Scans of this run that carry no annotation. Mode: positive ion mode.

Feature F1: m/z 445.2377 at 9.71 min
msms:
  107.964: 7.8
  108.026: 3.1
  165.055: 3.8
  166.088: 4.5
  205.058: 3.8
  206.889: 3.8
  280.936: 4.3
  295.194: 4.0
  299.155: 5.4
  300.058: 5.2
  335.120: 4.0
  341.196: 4.2
  341.263: 5.8
  344.392: 4.9
  345.354: 4.7
  354.241: 4.3
  389.126: 5.4
  389.216: 3.6
  399.233: 11.4
  399.291: 6.9
  399.330: 3.3
  400.256: 5.2
  418.371: 3.6
  429.225: 3.4
  442.356: 5.2
  443.202: 4.3
  443.334: 58.1
  445.243: 100.0

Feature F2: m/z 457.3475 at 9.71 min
msms:
  84.041: 2.8
  133.089: 3.3
  146.888: 2.8
  156.132: 3.3
  171.017: 1.9
  187.038: 6.0
  203.102: 2.3
  209.116: 3.2
  237.087: 2.3
  257.204: 2.9
  283.188: 2.7
  290.138: 1.9
  294.255: 2.1
  311.191: 2.2
  311.292: 2.0
  316.059: 3.2
  333.049: 2.4
  335.200: 3.1
  341.247: 2.1
  352.311: 2.1
  387.161: 1.9
  419.334: 1.9
  437.342: 1.9
  454.340: 2.2
  455.190: 4.5
  455.254: 2.9
  455.329: 9.6
  457.347: 100.0

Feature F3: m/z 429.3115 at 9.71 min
msms:
  129.068: 3.9
  133.092: 5.1
  151.079: 7.7
  163.109: 10.0
  165.091: 20.1
  177.114: 4.9
  205.159: 2.9
  206.125: 5.6
  219.142: 3.4
  249.119: 3.4
  260.127: 4.8
  264.806: 4.8
  268.299: 5.3
  275.072: 4.1
  275.159: 3.7
  307.211: 4.6
  311.297: 9.9
  312.301: 3.4
  323.193: 4.6
  343.181: 3.4
  370.977: 3.1
  373.229: 4.8
  409.976: 4.3
  427.056: 4.1
  427.224: 3.7
  427.301: 70.1
  427.339: 27.7
  429.315: 100.0

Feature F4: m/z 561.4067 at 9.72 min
msms:
  80.938: 4.4
  90.975: 4.9
  124.086: 7.2
  125.094: 5.5
  125.130: 5.6
  150.107: 5.6
  165.090: 19.0
  175.124: 4.3
  191.904: 4.9
  202.259: 4.3
  276.941: 4.7
  281.320: 4.6
  282.277: 13.4
  287.168: 6.4
  310.312: 18.1
  330.854: 5.5
  470.312: 5.8
  507.314: 5.0
  515.331: 12.0
  516.320: 4.9
  518.022: 4.3
  539.072: 4.4
  558.049: 8.1
  558.580: 4.9
  559.289: 6.5
  559.381: 100.0
  559.520: 15.5
  559.847: 4.6

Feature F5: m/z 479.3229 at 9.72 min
msms:
  80.945: 9.3
  98.983: 44.6
  116.990: 5.9
  124.935: 10.7
  131.972: 6.6
  133.089: 12.5
  143.992: 5.9
  184.104: 7.3
  279.196: 4.8
  285.296: 7.3
  309.167: 7.3
  310.324: 8.2
  329.146: 4.8
  347.187: 6.1
  354.978: 5.0
  363.113: 6.8
  380.197: 6.6
  421.238: 8.6
  423.220: 7.3
  435.366: 16.4
  436.367: 5.0
  454.161: 7.3
  461.284: 5.7
  463.370: 5.2
  476.411: 5.2
  476.805: 5.5
  477.306: 5.9
  479.319: 100.0

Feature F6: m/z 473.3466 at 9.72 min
msms:
  80.943: 2.9
  89.060: 2.7
  98.982: 9.7
  101.071: 4.0
  102.093: 5.5
  107.964: 3.4
  133.027: 3.6
  185.896: 4.2
  219.048: 2.8
  219.144: 4.3
  231.080: 2.7
  234.145: 3.1
  246.940: 2.6
  263.155: 2.8
  371.219: 2.8
  428.383: 2.5
  429.108: 2.8
  432.957: 2.9
  435.365: 3.2
  444.815: 2.7
  450.978: 3.4
  468.286: 2.9
  470.820: 3.8
  471.329: 100.0
  471.369: 38.8
  471.418: 4.9
  471.483: 2.9
  473.343: 87.5

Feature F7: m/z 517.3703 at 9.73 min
msms:
  89.061: 2.1
  111.113: 2.3
  125.062: 1.9
  154.020: 2.0
  185.121: 2.9
  190.907: 2.9
  207.122: 1.9
  290.830: 2.5
  312.145: 1.9
  322.225: 1.9
  331.126: 2.4
  333.155: 2.1
  358.750: 1.9
  374.277: 2.1
  377.956: 2.9
  379.201: 2.6
  379.897: 2.3
  386.377: 2.4
  428.060: 2.1
  429.370: 2.0
  457.823: 2.8
  479.334: 3.9
  503.304: 2.6
  514.441: 2.2
  515.125: 2.9
  515.355: 71.3
  515.555: 3.7
  517.370: 100.0

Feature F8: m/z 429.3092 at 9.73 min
msms:
  90.974: 6.1
  136.082: 6.1
  163.107: 5.9
  165.093: 6.1
  166.092: 5.0
  172.137: 5.6
  177.089: 5.4
  183.065: 5.9
  190.101: 5.0
  190.901: 5.9
  193.112: 4.7
  205.136: 4.7
  216.124: 5.6
  288.209: 7.4
  311.290: 15.8
  312.300: 4.1
  313.292: 4.7
  324.336: 5.0
  325.343: 4.5
  343.079: 4.7
  369.171: 5.6
  384.368: 4.3
  389.215: 5.0
  398.679: 5.9
  427.306: 100.0
  427.370: 13.3

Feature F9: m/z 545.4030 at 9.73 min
msms:
  82.941: 4.0
  100.112: 4.4
  133.085: 4.4
  158.129: 4.7
  165.091: 12.4
  187.133: 6.0
  261.127: 6.4
  263.033: 4.2
  266.169: 6.8
  351.356: 4.7
  378.976: 4.2
  410.763: 4.6
  429.372: 6.4
  441.185: 5.1
  468.406: 4.0
  479.336: 10.0
  480.322: 6.6
  488.431: 5.5
  501.161: 3.8
  520.328: 4.4
  539.361: 6.4
  542.454: 8.2
  542.814: 4.6
  543.250: 4.6
  543.279: 4.2
  543.357: 12.8
  543.393: 10.0
  545.403: 100.0

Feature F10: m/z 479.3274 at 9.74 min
msms:
  98.984: 55.5
  124.939: 5.9
  133.093: 4.4
  177.112: 4.2
  177.224: 7.5
  227.202: 4.7
  251.072: 5.9
  255.235: 5.4
  268.172: 7.7
  283.191: 6.6
  301.178: 4.2
  308.804: 4.0
  311.133: 22.2
  314.222: 5.6
  343.122: 4.5
  347.265: 4.5
  365.179: 4.9
  382.275: 5.4
  396.010: 4.4
  409.210: 4.4
  419.229: 5.9
  436.365: 7.9
  443.890: 5.2
  460.358: 5.6
  461.028: 6.1
  465.374: 13.3
  477.306: 8.7
  479.322: 100.0

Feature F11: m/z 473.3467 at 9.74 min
msms:
  89.060: 5.1
  98.981: 11.9
  100.076: 4.5
  140.974: 3.8
  162.999: 2.7
  168.951: 3.0
  170.995: 3.5
  191.126: 2.2
  222.974: 3.0
  261.122: 2.7
  268.123: 4.0
  279.183: 4.7
  299.840: 3.2
  326.972: 3.0
  358.263: 3.1
  400.254: 3.7
  406.957: 3.0
  415.247: 2.9
  435.362: 4.8
  452.136: 2.4
  466.689: 2.6
  470.369: 2.6
  471.096: 2.7
  471.244: 2.9
  471.328: 51.4
  471.470: 2.6
  471.808: 2.5
  473.346: 100.0

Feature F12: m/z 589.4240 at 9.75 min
msms:
  175.129: 6.2
  184.883: 3.0
  226.067: 2.6
  240.114: 3.4
  270.312: 2.7
  279.044: 3.4
  282.294: 2.9
  336.221: 2.9
  347.230: 2.7
  354.109: 2.6
  365.106: 6.5
  374.893: 2.7
  395.767: 2.6
  417.241: 3.3
  421.174: 3.8
  421.231: 7.3
  475.324: 4.3
  532.501: 3.5
  542.964: 2.7
  543.070: 2.7
  547.099: 4.0
  558.027: 2.7
  569.339: 4.3
  587.052: 4.6
  587.403: 6.0
  587.483: 4.5
  587.548: 31.7
  589.428: 100.0

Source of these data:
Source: Homo sapiens
Mass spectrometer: maXis impact HD
Sample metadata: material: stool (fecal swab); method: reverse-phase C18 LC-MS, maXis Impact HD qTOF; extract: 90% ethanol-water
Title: American Gut Phase 1 - Metabolomics
Keywords: human, stool, fecal, metabolome
